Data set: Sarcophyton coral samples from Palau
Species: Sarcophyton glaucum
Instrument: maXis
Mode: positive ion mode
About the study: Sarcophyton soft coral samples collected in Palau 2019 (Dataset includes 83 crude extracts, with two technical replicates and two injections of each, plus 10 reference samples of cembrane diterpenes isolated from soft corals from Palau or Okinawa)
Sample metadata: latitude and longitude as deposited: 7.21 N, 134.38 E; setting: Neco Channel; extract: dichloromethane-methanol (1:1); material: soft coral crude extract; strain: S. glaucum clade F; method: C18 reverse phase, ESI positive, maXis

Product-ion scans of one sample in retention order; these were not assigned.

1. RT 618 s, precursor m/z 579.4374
119.0570: 10
121.0713: 13
133.0726: 11
135.0879: 11
161.1066: 11
321.1713: 33
323.1862: 252
324.1899: 49
325.2018: 88
326.2072: 15
327.2193: 26
577.4199: 83
579.4371: 1000

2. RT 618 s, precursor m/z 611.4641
353.1975: 55
355.2145: 1000
356.2179: 277
357.2281: 107
609.4493: 119
611.4631: 660

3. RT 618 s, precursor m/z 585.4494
325.2014: 29
327.2190: 68
582.4551: 163
583.4676: 675
585.4473: 1000

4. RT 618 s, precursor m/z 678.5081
422.2597: 1000
423.2635: 304
424.2723: 73
611.4456: 52
675.5179: 259
676.5275: 90
678.5074: 220

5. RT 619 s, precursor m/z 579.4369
131.0570: 7
321.1701: 6
323.1865: 139
324.1894: 33
325.2012: 28
326.2055: 7
577.4191: 24
579.4367: 1000

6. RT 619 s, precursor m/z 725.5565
337.2623: 19
469.3086: 251
470.3110: 94
471.3139: 17
593.5101: 24
594.5129: 16
685.4448: 11
722.5649: 13
723.5495: 23
725.5565: 1000

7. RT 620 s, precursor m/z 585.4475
161.1069: 45
325.2018: 61
326.2069: 87
327.2175: 211
331.2160: 42
582.4532: 458
583.4665: 1000
585.4504: 679

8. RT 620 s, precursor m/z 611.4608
325.2060: 33
327.2155: 71
353.1987: 130
353.2340: 40
354.2017: 34
355.2139: 561
356.2155: 89
357.1956: 41
357.2277: 201
358.2319: 40
608.4382: 68
608.6777: 61
609.4503: 460
611.4565: 1000

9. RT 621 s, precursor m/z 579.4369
105.0376: 5
133.0726: 6
135.0877: 5
145.0740: 5
323.1865: 100
324.1903: 24
325.2010: 11
577.4179: 6
579.4365: 1000

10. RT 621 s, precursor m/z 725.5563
337.2625: 35
469.3082: 356
470.3098: 63
593.5104: 35
723.5875: 14
725.5553: 1000

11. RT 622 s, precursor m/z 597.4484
309.2072: 102
310.2068: 41
339.1808: 190
339.2136: 48
341.1985: 265
342.2031: 66
343.2130: 128
594.4579: 92
595.4622: 1000
597.4481: 461

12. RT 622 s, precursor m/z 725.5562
337.2614: 39
469.3095: 405
470.3120: 126
593.5106: 32
594.5097: 16
685.4399: 20
722.5466: 25
723.5497: 45
725.5560: 1000

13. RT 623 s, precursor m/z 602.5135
109.0313: 76
121.0719: 96
133.0726: 69
147.0909: 105
159.0923: 89
301.1975: 83
343.2126: 504
344.2197: 99
345.2258: 186
347.2466: 84
539.4423: 68
599.4628: 1000
599.5508: 77
600.4742: 643

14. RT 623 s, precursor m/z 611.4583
147.0908: 17
327.2187: 37
353.1978: 33
353.2375: 19
355.2136: 273
356.2169: 69
357.2281: 107
358.2328: 30
553.4565: 17
608.4354: 71
608.6699: 53
609.4480: 208
609.6744: 28
611.4628: 1000

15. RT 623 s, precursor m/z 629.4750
247.1496: 37
265.1613: 63
325.2034: 30
327.2212: 23
371.2127: 132
372.2152: 34
373.2205: 35
374.2359: 72
405.2870: 57
626.4778: 43
626.5351: 117
627.4591: 200
627.5331: 84
629.4741: 1000

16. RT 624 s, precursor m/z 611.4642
327.2180: 9
353.2009: 35
354.2043: 10
355.2141: 215
356.2169: 65
357.2290: 59
358.2259: 13
359.2473: 11
549.4239: 11
608.4320: 65
608.6709: 26
609.4487: 94
609.6703: 15
611.4636: 1000

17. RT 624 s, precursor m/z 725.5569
337.2640: 21
352.3114: 32
416.3156: 32
469.3089: 345
470.3109: 85
471.3210: 16
593.5131: 21
685.4386: 31
722.5513: 35
723.5540: 35
725.5565: 1000

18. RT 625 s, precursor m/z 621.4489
365.1988: 472
366.2027: 107
393.9629: 179
415.9653: 106
455.9828: 201
475.9895: 154
477.9875: 270
540.0052: 715
541.0065: 117
558.0154: 191
561.4296: 390
563.4395: 121
619.5208: 134
621.4484: 1000

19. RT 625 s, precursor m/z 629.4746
311.2219: 51
325.2009: 107
371.2101: 1000
372.2151: 234
373.2268: 96
374.2358: 214
474.3089: 72
566.4562: 68
567.4706: 55
626.4809: 175
626.5356: 344
627.4637: 529
627.9604: 58
629.4750: 762

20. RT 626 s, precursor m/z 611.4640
353.2002: 23
355.2144: 177
356.2181: 42
357.2284: 23
608.4262: 51
608.6680: 9
609.4460: 52
611.4636: 1000

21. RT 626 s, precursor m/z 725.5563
469.3098: 323
470.3108: 83
471.3148: 16
593.5151: 24
685.4504: 18
722.5439: 25
723.5548: 44
725.5562: 1000

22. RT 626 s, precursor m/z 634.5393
121.0699: 161
265.0877: 345
285.2070: 162
357.2054: 182
375.2410: 345
377.2547: 185
474.3134: 573
475.3098: 274
530.3778: 656
531.3702: 285
586.4393: 352
587.4453: 281
631.4857: 1000
632.4865: 605

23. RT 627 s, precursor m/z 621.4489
309.2083: 146
365.1996: 377
366.2035: 121
393.9622: 148
455.9821: 149
475.9885: 131
477.9851: 236
540.0032: 696
558.0139: 222
561.4231: 198
563.4381: 119
619.4745: 135
619.5245: 260
621.4496: 1000

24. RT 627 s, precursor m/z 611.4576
93.0364: 8
133.0738: 8
135.0881: 9
159.0922: 9
327.2180: 13
353.1994: 37
355.2153: 148
356.2183: 30
357.2281: 62
358.2318: 15
608.4230: 84
608.6737: 8
609.4441: 112
611.4508: 1000

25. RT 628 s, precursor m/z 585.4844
121.0728: 42
133.0724: 47
135.0521: 43
325.1992: 60
326.2063: 56
327.2173: 132
329.2355: 149
418.2441: 50
474.3091: 242
475.3085: 52
530.3698: 127
582.4568: 754
583.4648: 726
585.4837: 1000

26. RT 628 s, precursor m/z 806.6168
803.6068: 24
804.6212: 15
806.6165: 1000

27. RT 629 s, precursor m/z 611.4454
133.0723: 7
145.0742: 7
149.0687: 7
307.1908: 21
327.2185: 22
328.2206: 7
353.1990: 20
355.2156: 46
356.2168: 9
357.2309: 52
358.2339: 15
608.4396: 15
609.4467: 55
611.4442: 1000

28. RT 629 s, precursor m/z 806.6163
806.6159: 1000

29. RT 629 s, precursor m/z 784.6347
259.2268: 183
276.2542: 1000
277.2565: 193
294.2667: 100
328.3087: 183
329.3140: 61
424.3726: 131
586.5547: 332
587.5594: 173
588.5695: 101
604.5668: 188
605.5693: 89
766.6219: 141
767.6250: 69

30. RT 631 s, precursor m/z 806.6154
806.6160: 1000

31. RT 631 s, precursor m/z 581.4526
323.1867: 93
324.1919: 13
325.2011: 143
326.2057: 24
327.2170: 22
578.4273: 36
579.4361: 313
581.4531: 1000

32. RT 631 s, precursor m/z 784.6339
259.2264: 192
260.2297: 42
276.2533: 1000
277.2574: 237
294.2670: 95
328.3119: 172
424.3703: 164
586.5549: 297
587.5580: 173
588.5683: 77
604.5668: 159
605.5705: 94
766.6255: 124
767.6259: 68

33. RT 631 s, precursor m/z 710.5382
454.2905: 526
455.2942: 147
456.2908: 38
710.5381: 1000

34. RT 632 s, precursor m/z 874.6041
806.6169: 1000
807.6178: 594
808.6206: 147
809.6265: 43
872.6128: 98

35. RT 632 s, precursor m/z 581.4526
107.0538: 7
161.1085: 7
323.1867: 78
324.1879: 11
325.2026: 124
326.2080: 21
327.1790: 10
327.2174: 22
537.4620: 8
538.4593: 9
578.4258: 10
579.4355: 151
581.4526: 1000

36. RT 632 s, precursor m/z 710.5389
454.2910: 575
455.2929: 156
456.2959: 29
707.5518: 24
710.5381: 1000

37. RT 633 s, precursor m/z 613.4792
355.2148: 129
356.2179: 26
357.2295: 249
358.2327: 47
610.4504: 50
611.4615: 529
613.4791: 1000

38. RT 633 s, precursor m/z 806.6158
128.1151: 7
157.0795: 7
173.1116: 7
191.9855: 11
226.9350: 9
255.1983: 8
369.3430: 9
383.3588: 12
741.5799: 7
802.6134: 9
803.6109: 24
804.5890: 15
804.6760: 9
806.6153: 1000

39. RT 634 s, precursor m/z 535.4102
95.0161: 57
95.0521: 19
107.0540: 17
121.0710: 18
149.0699: 56
157.0766: 17
159.0905: 22
252.2549: 32
264.2529: 355
282.2661: 78
307.1906: 177
308.1908: 31
533.4133: 20
535.4097: 1000

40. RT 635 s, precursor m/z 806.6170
97.0673: 17
158.9401: 11
255.1979: 12
383.3604: 12
419.2428: 12
496.3247: 19
630.8797: 13
641.5155: 12
663.5115: 12
803.6074: 36
803.6795: 13
804.5858: 23
804.6325: 32
806.6171: 1000

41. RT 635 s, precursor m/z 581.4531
187.1250: 13
264.2524: 14
301.2015: 18
323.1856: 85
324.1913: 14
325.2028: 228
326.2048: 62
327.1802: 16
327.2155: 26
578.4292: 17
578.4896: 17
579.3593: 14
579.4380: 327
581.4519: 1000

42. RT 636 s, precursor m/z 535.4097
252.2535: 121
264.2532: 1000
265.2568: 120
282.2645: 169
307.1897: 55
533.4197: 54
535.4092: 369

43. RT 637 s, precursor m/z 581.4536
281.2844: 18
282.2600: 25
299.2929: 23
301.2007: 22
323.1842: 134
324.1909: 28
325.2018: 183
326.2042: 67
327.1821: 35
327.2140: 61
578.4968: 21
579.3626: 19
579.4352: 399
581.4518: 1000

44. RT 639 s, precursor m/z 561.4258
95.0151: 23
119.0552: 21
121.0706: 21
149.0690: 29
196.0719: 54
305.2346: 26
307.1888: 116
308.1951: 19
558.5250: 22
559.1334: 20
559.3829: 49
559.4597: 49
559.5190: 121
561.4265: 1000

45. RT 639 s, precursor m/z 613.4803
122.0641: 13
252.2540: 15
294.2672: 11
340.3088: 31
354.1985: 17
354.2690: 11
355.2168: 56
357.2302: 253
358.2326: 79
359.2271: 22
610.4542: 34
611.4642: 178
613.4784: 1000

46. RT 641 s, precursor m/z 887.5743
531.2362: 91
549.2465: 106
559.2329: 83
591.2599: 1000
592.2632: 407
593.2668: 90
608.2640: 178
609.2698: 656
610.2748: 252
611.2779: 63
869.5662: 97
870.5678: 75
887.5742: 389

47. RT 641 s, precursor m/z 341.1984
149.0704: 38
204.0398: 51
296.3129: 45
339.1826: 196
341.1966: 1000

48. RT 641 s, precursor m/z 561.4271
95.0155: 37
119.0553: 25
149.0697: 25
196.0716: 32
307.1899: 188
308.1948: 46
558.4484: 18
558.5310: 20
559.1296: 23
559.3806: 38
559.4341: 26
559.4653: 44
559.5157: 143
561.4257: 1000

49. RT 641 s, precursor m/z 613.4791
158.9400: 11
294.2657: 10
327.2196: 9
327.3278: 10
340.3075: 11
355.2155: 96
356.2229: 17
357.2299: 175
358.2328: 68
359.2284: 19
610.4502: 28
610.4852: 23
611.4626: 191
613.4789: 1000

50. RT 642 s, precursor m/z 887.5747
531.2357: 114
532.2428: 40
549.2498: 82
559.2288: 84
591.2592: 1000
592.2628: 388
593.2690: 64
608.2629: 160
609.2701: 471
610.2736: 189
869.5627: 98
870.5615: 69
887.5746: 223

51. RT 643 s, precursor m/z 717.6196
108.0161: 187
334.2994: 44
349.1871: 48
352.3110: 1000
353.3143: 240
398.2990: 84
416.3123: 877
417.3161: 255
418.3111: 62

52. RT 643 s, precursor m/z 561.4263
95.0159: 117
135.0887: 33
145.0755: 31
149.0704: 50
259.1966: 26
277.1995: 41
307.1909: 252
308.1964: 70
558.4507: 42
558.5175: 42
559.3777: 68
559.4689: 70
559.5162: 175
561.4269: 1000

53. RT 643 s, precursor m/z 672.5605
108.0165: 212
334.2984: 73
352.3111: 1000
353.3148: 259
398.3009: 48
416.3118: 374
417.3154: 112

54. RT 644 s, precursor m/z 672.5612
108.0160: 193
334.2982: 49
352.3115: 1000
353.3145: 264
398.3006: 53
416.3120: 295
417.3160: 105

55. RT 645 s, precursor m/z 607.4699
237.0969: 16
296.3210: 9
321.1696: 11
323.1856: 56
324.1895: 11
348.2769: 24
350.2351: 11
352.3859: 9
353.2007: 13
355.2150: 29
604.5225: 50
605.4529: 37
605.5015: 35
607.4689: 1000

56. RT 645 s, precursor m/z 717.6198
90.0006: 42
108.0162: 276
334.3000: 48
349.1876: 173
350.1923: 43
352.3116: 1000
353.3147: 264
398.2997: 56
416.3121: 849
417.3153: 241
418.3144: 72

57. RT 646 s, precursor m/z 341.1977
83.0514: 49
149.0660: 51
157.0752: 51
231.0989: 45
339.1772: 52
341.1976: 1000

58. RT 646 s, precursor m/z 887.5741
531.2363: 109
549.2471: 77
559.2304: 83
591.2595: 1000
592.2634: 428
593.2659: 91
608.2637: 136
609.2698: 475
610.2728: 190
611.2767: 41
869.5616: 118
870.5677: 85
887.5721: 290

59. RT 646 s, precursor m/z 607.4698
237.0937: 46
323.1858: 149
348.2764: 396
349.1942: 38
349.2784: 82
350.2395: 50
352.2437: 51
353.1981: 58
355.2154: 155
604.5295: 611
605.3854: 43
605.4677: 235
605.5240: 379
607.4684: 1000

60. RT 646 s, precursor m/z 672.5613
108.0165: 242
228.1763: 64
268.2179: 60
334.2993: 80
352.3093: 1000
353.3126: 199
416.3132: 459
417.3201: 151
604.5303: 286
605.5259: 124
606.5372: 102
669.5040: 109
669.5528: 124
670.5440: 126
